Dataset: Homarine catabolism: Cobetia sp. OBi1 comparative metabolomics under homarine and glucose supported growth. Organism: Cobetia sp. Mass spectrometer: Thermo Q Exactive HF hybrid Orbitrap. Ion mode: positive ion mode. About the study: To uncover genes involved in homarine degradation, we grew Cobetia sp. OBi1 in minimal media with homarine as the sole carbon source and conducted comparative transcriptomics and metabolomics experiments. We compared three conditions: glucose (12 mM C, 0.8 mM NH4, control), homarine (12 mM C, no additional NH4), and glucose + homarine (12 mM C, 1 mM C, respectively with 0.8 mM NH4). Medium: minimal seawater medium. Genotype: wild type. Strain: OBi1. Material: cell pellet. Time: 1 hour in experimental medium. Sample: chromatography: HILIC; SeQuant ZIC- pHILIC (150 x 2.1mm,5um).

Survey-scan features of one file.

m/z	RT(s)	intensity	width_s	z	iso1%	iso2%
340.083	702	1.1e4	7	-	-	-
181.015	703	2.5e4	46	-	-	-
281.098	703	1.5e4	10	-	-	-
303.080	703	1.5e4	11	-	-	-
112.072	703	1.4e4	34	-	-	-
246.243	703	1.2e4	22	-	-	-
305.145	703	1.2e4	8	-	-	-
311.983	703	1.0e4	6	-	-	-
397.083	703	9.7e3	6	-	-	-
149.112	704	6.8e4	46	-	-	-
333.028	704	3.6e4	11	-	-	-
303.067	704	3.1e4	13	-	-	-
429.016	704	2.7e4	99	-	-	-
384.025	704	2.3e4	12	-	-	-
228.028	704	2.0e4	12	-	-	-
292.150	704	2.0e4	9	-	-	-
91.051	704	1.9e4	134	-	-	-
285.048	704	1.8e4	9	-	-	-
311.046	704	1.7e4	8	-	-	-
130.098	704	1.6e4	15	-	-	-
141.983	704	1.6e4	24	-	-	-
158.093	704	1.5e4	14	-	-	-
226.996	704	1.3e4	37	-	-	-
219.048	704	1.2e4	47	-	-	-
234.156	704	1.1e4	11	-	-	-
244.191	704	9.1e3	23	-	-	-
229.082	704	8.0e3	8	-	-	-
116.034	705	4.6e4	12	-	-	-
156.027	705	4.2e4	11	-	-	-
133.097	705	3.9e4	12	-	-	-
114.075	705	3.5e4	23	-	-	-
325.050	705	2.6e4	14	-	-	-
135.042	705	1.9e4	11	-	-	-
230.991	705	1.6e4	14	-	-	-
94.042	705	1.3e4	10	-	-	-
183.010	705	1.1e4	27	-	-	-
135.102	705	1.1e4	11	-	-	-
212.022	706	7.2e4	11	-	-	-
199.088	706	6.3e4	14	-	-	-
177.100	706	5.2e4	13	-	-	-
